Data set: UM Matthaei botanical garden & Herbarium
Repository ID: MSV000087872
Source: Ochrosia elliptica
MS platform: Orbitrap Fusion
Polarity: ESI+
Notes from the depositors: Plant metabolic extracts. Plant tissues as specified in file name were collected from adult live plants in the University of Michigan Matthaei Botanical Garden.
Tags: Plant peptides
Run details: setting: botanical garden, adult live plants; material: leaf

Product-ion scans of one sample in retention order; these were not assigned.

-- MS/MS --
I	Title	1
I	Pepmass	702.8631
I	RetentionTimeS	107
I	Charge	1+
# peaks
90.977 <1147>
158.964 <1897>
226.951 <10000>
294.939 <446>
362.926 <1462>

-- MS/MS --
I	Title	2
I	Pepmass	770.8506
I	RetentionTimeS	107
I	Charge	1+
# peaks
90.977 <1196>
158.964 <1750>
226.951 <10000>
294.939 <466>
362.926 <2079>
430.914 <739>

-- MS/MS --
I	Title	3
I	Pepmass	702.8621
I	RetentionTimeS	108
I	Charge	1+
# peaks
90.977 <1061>
158.964 <1982>
226.951 <10000>
294.939 <460>
362.926 <1655>

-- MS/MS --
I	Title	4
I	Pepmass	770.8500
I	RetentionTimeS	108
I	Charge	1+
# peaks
90.977 <739>
139.991 <581>
158.965 <1138>
226.951 <10000>
294.940 <903>
349.207 <610>
362.927 <1803>
430.913 <1005>
581.691 <530>
747.100 <714>

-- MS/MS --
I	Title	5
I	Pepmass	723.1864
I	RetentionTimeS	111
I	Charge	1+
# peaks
240.022 <955>
243.017 <1065>
261.027 <5991>
279.038 <1862>
291.038 <2092>
321.048 <4565>
351.060 <1519>
381.071 <5938>
399.081 <7363>
441.091 <10000>

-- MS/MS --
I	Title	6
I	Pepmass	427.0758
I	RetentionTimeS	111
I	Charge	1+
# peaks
170.997 <984>
189.007 <861>
219.017 <934>
243.018 <1858>
261.028 <10000>
265.023 <1157>
279.039 <4739>
291.039 <1810>
321.050 <2922>
427.074 <1815>

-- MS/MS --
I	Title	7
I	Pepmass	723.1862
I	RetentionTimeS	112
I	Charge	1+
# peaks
261.028 <4834>
279.038 <2004>
291.039 <1608>
321.048 <3604>
337.090 <1101>
351.058 <1775>
363.059 <766>
381.070 <3813>
399.081 <6675>
441.090 <10000>

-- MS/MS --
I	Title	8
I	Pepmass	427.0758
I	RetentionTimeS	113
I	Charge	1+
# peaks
189.007 <1229>
201.007 <1376>
219.017 <1528>
243.017 <2039>
261.028 <10000>
273.028 <1128>
279.038 <5103>
291.038 <1674>
321.049 <2898>
427.072 <1332>

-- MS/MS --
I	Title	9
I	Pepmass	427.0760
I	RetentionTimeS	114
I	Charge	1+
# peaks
189.007 <1339>
201.007 <1393>
219.018 <1379>
243.018 <2081>
261.028 <10000>
265.022 <1885>
279.039 <5649>
291.039 <2410>
321.050 <3674>
427.075 <1808>

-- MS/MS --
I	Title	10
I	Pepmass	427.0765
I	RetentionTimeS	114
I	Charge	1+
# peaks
170.997 <1414>
189.008 <1476>
201.008 <1467>
219.018 <1741>
243.018 <1846>
261.028 <10000>
265.022 <2008>
279.039 <6899>
291.039 <2068>
321.050 <3403>

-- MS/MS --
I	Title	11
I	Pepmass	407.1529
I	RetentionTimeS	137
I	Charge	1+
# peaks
245.113 <86>
275.109 <61>
389.186 <1233>
407.151 <10000>

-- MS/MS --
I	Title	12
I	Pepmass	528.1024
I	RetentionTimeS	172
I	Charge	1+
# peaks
185.013 <505>
219.018 <1434>
237.027 <486>
336.988 <457>
355.034 <948>
373.043 <2671>
427.054 <516>
487.076 <1273>
505.086 <10000>
523.097 <1703>

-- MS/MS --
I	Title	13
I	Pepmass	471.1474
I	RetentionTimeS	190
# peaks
317.084 <446>
365.105 <10000>
453.100 <6025>
471.146 <7964>

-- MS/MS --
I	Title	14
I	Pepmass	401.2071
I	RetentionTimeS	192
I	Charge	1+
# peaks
160.077 <421>
190.086 <1527>
204.102 <509>
210.114 <334>
212.128 <517>
224.130 <364>
369.146 <986>
369.185 <479>
383.200 <373>
401.211 <10000>

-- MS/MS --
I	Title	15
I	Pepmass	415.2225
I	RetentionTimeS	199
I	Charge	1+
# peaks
204.102 <5576>
212.128 <1709>
224.128 <2435>
383.157 <453>
386.199 <253>
397.173 <300>
415.228 <10000>

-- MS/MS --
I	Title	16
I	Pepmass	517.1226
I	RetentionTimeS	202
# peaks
166.086 <609>
339.075 <2381>
339.196 <581>
353.184 <535>
354.188 <681>
355.193 <1293>
357.086 <1873>
471.117 <10000>

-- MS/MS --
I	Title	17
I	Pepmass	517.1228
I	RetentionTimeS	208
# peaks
309.064 <550>
327.075 <1758>
471.117 <10000>

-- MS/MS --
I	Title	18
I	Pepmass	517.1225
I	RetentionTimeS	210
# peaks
309.064 <532>
327.075 <1812>
471.117 <10000>
489.126 <413>

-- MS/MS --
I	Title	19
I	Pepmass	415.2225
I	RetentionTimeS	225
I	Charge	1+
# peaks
192.102 <257>
204.102 <5293>
206.081 <335>
212.128 <1306>
224.128 <2439>
383.159 <1011>
398.196 <330>
415.226 <10000>

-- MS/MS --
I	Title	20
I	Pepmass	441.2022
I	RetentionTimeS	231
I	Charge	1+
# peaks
108.081 <10000>
109.089 <5659>
110.097 <8804>
126.092 <510>
251.154 <1032>
265.170 <3135>
266.178 <1226>
267.185 <3174>
423.191 <1340>
441.208 <5190>

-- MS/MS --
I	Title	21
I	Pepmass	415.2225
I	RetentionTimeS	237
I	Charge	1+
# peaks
108.081 <314>
204.102 <7471>
206.081 <304>
212.128 <2015>
224.128 <2959>
383.159 <1010>
398.197 <333>
415.227 <10000>

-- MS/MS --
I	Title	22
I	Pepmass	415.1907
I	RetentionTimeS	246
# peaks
108.081 <550>
204.102 <10000>
212.128 <2469>
224.128 <5069>
294.148 <742>
311.175 <562>
386.196 <707>
397.212 <593>
398.196 <1510>

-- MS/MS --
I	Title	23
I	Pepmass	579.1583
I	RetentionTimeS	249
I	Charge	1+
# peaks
173.021 <1243>
303.074 <8467>
329.052 <660>
329.125 <883>
347.064 <2128>
373.115 <8447>
399.095 <796>
417.106 <816>
535.167 <1069>
579.158 <10000>

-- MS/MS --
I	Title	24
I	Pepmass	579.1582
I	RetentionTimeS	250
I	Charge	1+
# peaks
173.020 <1442>
303.074 <8911>
329.126 <810>
347.064 <2338>
355.105 <724>
373.115 <9077>
399.095 <760>
417.105 <793>
535.169 <1281>
579.158 <10000>

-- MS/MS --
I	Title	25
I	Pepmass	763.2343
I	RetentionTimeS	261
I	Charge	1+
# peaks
175.039 <1268>
207.065 <9175>
307.071 <1271>
333.123 <2266>
351.137 <2993>
359.102 <2515>
377.113 <10000>
395.124 <5732>
557.177 <1842>
763.232 <1097>

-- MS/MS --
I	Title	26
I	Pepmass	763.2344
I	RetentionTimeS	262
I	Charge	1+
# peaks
175.039 <1383>
207.065 <9062>
307.071 <1205>
333.123 <2184>
351.136 <3108>
359.102 <2556>
377.113 <10000>
395.123 <5898>
557.176 <1586>
763.234 <1070>

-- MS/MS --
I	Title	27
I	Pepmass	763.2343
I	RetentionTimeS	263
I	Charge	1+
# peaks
175.039 <1235>
207.065 <7993>
307.071 <1207>
333.123 <1824>
351.137 <2720>
359.103 <2275>
377.113 <10000>
395.123 <5488>
557.177 <1587>
763.236 <1092>

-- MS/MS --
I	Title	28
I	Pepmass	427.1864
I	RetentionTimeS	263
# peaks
218.082 <140>
246.112 <139>
280.131 <146>
344.149 <477>
377.112 <1738>
386.214 <160>
391.128 <718>
395.161 <1670>
409.138 <1417>
427.180 <10000>

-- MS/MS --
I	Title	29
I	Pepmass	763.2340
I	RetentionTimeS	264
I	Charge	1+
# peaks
175.040 <1048>
207.065 <7983>
307.072 <1367>
333.121 <1754>
351.138 <2517>
359.102 <2450>
377.113 <10000>
395.123 <6216>
557.178 <1324>
763.232 <1318>

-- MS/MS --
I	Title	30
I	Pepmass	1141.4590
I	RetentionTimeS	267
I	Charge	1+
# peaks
188.070 <2683>
311.103 <1697>
340.154 <1321>
343.129 <2725>
381.144 <1948>
395.160 <2922>
396.144 <4060>
413.170 <8364>
558.197 <2354>
575.223 <10000>

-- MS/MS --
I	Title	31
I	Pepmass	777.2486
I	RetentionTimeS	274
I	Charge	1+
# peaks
175.039 <1348>
207.065 <8682>
339.098 <632>
351.108 <872>
359.102 <1760>
377.113 <4150>
391.129 <8247>
409.139 <10000>
571.191 <1582>
777.255 <1229>

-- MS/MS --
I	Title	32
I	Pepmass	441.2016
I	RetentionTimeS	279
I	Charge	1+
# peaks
276.138 <880>
277.133 <3621>
278.141 <5308>
279.149 <10000>
291.149 <538>
293.163 <450>
375.170 <1274>
405.181 <1388>
423.191 <6118>
441.199 <5151>

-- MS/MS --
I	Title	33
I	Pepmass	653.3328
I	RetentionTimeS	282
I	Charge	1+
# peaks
238.123 <1615>
254.118 <457>
264.138 <1204>
265.133 <2195>
277.133 <3931>
282.149 <1652>
291.149 <768>
292.157 <3740>
309.159 <10000>
327.170 <3733>

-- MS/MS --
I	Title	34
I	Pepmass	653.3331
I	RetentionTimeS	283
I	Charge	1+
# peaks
238.122 <1688>
264.138 <1028>
265.133 <2241>
277.133 <3884>
282.149 <1648>
291.149 <576>
292.157 <3547>
309.159 <10000>
327.170 <3723>

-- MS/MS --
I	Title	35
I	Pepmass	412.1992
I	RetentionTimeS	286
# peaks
204.102 <1810>
222.112 <566>
248.128 <812>
249.136 <1051>
250.142 <1729>
283.145 <315>
376.172 <862>
394.184 <4382>
397.173 <1278>
412.194 <10000>

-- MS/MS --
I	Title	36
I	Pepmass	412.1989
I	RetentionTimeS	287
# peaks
204.102 <277>
248.126 <687>
249.137 <1455>
250.141 <2307>
371.196 <302>
376.172 <522>
394.184 <5601>
396.166 <321>
397.173 <690>
412.194 <10000>

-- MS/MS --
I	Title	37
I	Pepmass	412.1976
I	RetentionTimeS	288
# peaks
235.132 <437>
248.128 <621>
249.136 <1189>
250.142 <1842>
376.174 <802>
394.184 <10000>
412.194 <8643>

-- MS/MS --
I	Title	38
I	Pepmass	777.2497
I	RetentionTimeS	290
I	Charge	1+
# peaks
221.081 <10000>
227.081 <822>
307.071 <959>
333.123 <1873>
351.134 <2610>
359.102 <2371>
365.123 <652>
377.113 <8574>
395.124 <4741>
777.249 <975>

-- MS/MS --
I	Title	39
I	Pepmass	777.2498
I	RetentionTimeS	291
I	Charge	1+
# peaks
221.081 <10000>
227.081 <620>
307.071 <990>
333.123 <1721>
351.134 <2429>
359.102 <2129>
377.113 <8540>
395.123 <4773>
557.179 <620>
777.248 <1027>

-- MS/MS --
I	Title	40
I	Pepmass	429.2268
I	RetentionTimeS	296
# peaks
220.097 <1973>
226.107 <1644>
281.128 <410>
283.144 <2261>
311.175 <780>
397.175 <3796>
411.191 <3135>
412.199 <10000>

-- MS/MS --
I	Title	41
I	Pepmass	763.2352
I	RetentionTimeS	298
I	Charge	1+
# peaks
175.039 <1862>
207.065 <6631>
307.072 <777>
333.123 <1718>
351.135 <3997>
359.103 <2494>
377.113 <10000>
395.124 <6289>
557.175 <1913>
763.234 <2069>

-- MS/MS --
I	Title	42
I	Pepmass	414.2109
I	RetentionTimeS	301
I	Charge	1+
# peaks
174.091 <9146>
175.095 <7915>
204.102 <2490>
205.105 <3040>
222.112 <1075>
223.116 <747>
339.142 <540>
371.168 <2976>
382.183 <1846>
414.208 <10000>

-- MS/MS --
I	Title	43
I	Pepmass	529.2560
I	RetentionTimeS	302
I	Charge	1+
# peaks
206.082 <2368>
218.081 <796>
220.096 <3416>
248.128 <1252>
294.169 <4729>
393.146 <822>
411.153 <800>
467.215 <3000>
497.226 <2029>
529.256 <10000>

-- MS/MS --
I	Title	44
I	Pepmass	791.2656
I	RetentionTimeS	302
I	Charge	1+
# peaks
165.924 <564>
221.081 <10000>
227.083 <842>
359.102 <2017>
365.117 <531>
377.112 <4480>
391.129 <7529>
409.139 <8638>
571.192 <582>
791.260 <986>

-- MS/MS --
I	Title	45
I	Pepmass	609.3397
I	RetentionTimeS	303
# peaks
210.112 <657>
222.112 <10000>
224.128 <744>
311.175 <718>
397.176 <914>
429.202 <1188>
581.270 <2471>

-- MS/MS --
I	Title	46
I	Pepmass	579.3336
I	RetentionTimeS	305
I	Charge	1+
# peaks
150.091 <4023>
162.091 <2002>
204.102 <1614>
222.112 <7046>
251.154 <3228>
269.164 <3252>
293.165 <1698>
294.148 <5811>
311.175 <10000>
551.258 <1552>

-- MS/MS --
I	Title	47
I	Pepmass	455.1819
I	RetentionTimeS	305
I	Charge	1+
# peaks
218.117 <451>
293.129 <440>
335.139 <256>
379.128 <950>
391.127 <850>
395.159 <2102>
409.180 <303>
411.151 <822>
423.153 <3044>
455.175 <10000>

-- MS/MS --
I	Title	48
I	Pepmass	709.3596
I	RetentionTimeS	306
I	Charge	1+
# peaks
132.081 <2450>
150.091 <1064>
236.143 <1560>
263.154 <1326>
264.162 <1064>
281.164 <10000>
283.144 <801>
397.176 <883>
412.199 <3523>
429.202 <3586>

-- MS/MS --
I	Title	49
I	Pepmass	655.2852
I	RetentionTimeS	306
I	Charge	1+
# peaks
238.122 <3850>
239.130 <930>
249.114 <421>
252.138 <8677>
264.138 <4495>
281.164 <10000>
323.175 <555>
655.281 <1208>

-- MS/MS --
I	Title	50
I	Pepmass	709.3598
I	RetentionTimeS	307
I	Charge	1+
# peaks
132.081 <2051>
150.091 <833>
236.143 <1550>
263.154 <1167>
264.161 <1048>
281.165 <10000>
283.143 <885>
397.176 <804>
412.198 <3972>
429.201 <3987>

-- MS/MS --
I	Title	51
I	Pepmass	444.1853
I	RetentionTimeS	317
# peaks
153.055 <790>
206.081 <1329>
207.084 <1180>
218.081 <9302>
219.084 <10000>
238.106 <531>
239.111 <598>
444.183 <442>

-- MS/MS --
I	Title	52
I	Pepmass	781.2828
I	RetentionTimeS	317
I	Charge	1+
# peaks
165.055 <523>
175.039 <1042>
188.070 <954>
207.065 <10000>
343.129 <682>
351.108 <663>
381.144 <471>
395.162 <908>
396.145 <975>
413.171 <1387>

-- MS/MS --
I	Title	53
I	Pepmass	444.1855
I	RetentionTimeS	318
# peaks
153.055 <859>
206.082 <1696>
207.085 <1011>
218.081 <9414>
219.085 <10000>
239.111 <598>
320.955 <473>
337.165 <1144>
337.889 <486>
444.179 <478>

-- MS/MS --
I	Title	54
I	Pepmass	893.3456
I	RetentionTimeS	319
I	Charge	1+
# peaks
313.119 <591>
447.178 <3223>
448.187 <10000>
464.182 <1494>
569.241 <2053>
574.216 <550>
649.266 <635>
677.258 <1813>
695.268 <1978>
731.293 <599>

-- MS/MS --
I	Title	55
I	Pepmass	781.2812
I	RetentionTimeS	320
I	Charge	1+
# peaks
127.039 <513>
165.055 <1070>
175.039 <640>
188.071 <464>
207.065 <10000>
224.128 <854>
351.107 <870>
369.118 <2103>
395.159 <739>
396.143 <476>

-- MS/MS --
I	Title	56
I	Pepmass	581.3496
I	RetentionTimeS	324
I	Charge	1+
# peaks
150.091 <2683>
162.092 <1292>
188.107 <1082>
204.102 <1003>
207.065 <1766>
253.170 <2001>
267.149 <1353>
293.164 <969>
294.148 <4492>
311.175 <10000>

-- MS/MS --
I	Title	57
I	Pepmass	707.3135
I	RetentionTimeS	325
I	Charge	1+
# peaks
152.107 <2634>
177.055 <577>
200.107 <476>
226.122 <3633>
267.149 <2091>
281.165 <573>
299.176 <1655>
311.174 <1372>
329.186 <10000>
409.142 <722>

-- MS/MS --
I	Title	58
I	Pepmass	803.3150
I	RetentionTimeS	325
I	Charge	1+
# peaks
166.087 <1444>
204.066 <2406>
243.113 <1460>
255.113 <2343>
283.109 <1050>
285.123 <10000>
357.144 <1046>
429.167 <909>
447.175 <1133>
720.824 <876>

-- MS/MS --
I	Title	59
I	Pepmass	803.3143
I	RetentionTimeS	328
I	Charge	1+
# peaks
166.086 <960>
204.066 <2460>
255.113 <963>
283.108 <2278>
285.123 <10000>
303.134 <1541>
325.118 <1843>
427.150 <1053>
447.175 <1193>
771.283 <959>

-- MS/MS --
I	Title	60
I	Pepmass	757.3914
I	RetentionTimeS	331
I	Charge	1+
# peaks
184.074 <1984>
277.132 <1361>
337.143 <729>
337.176 <739>
350.317 <698>
643.657 <724>
709.008 <703>
725.357 <1494>
745.798 <781>
757.388 <10000>
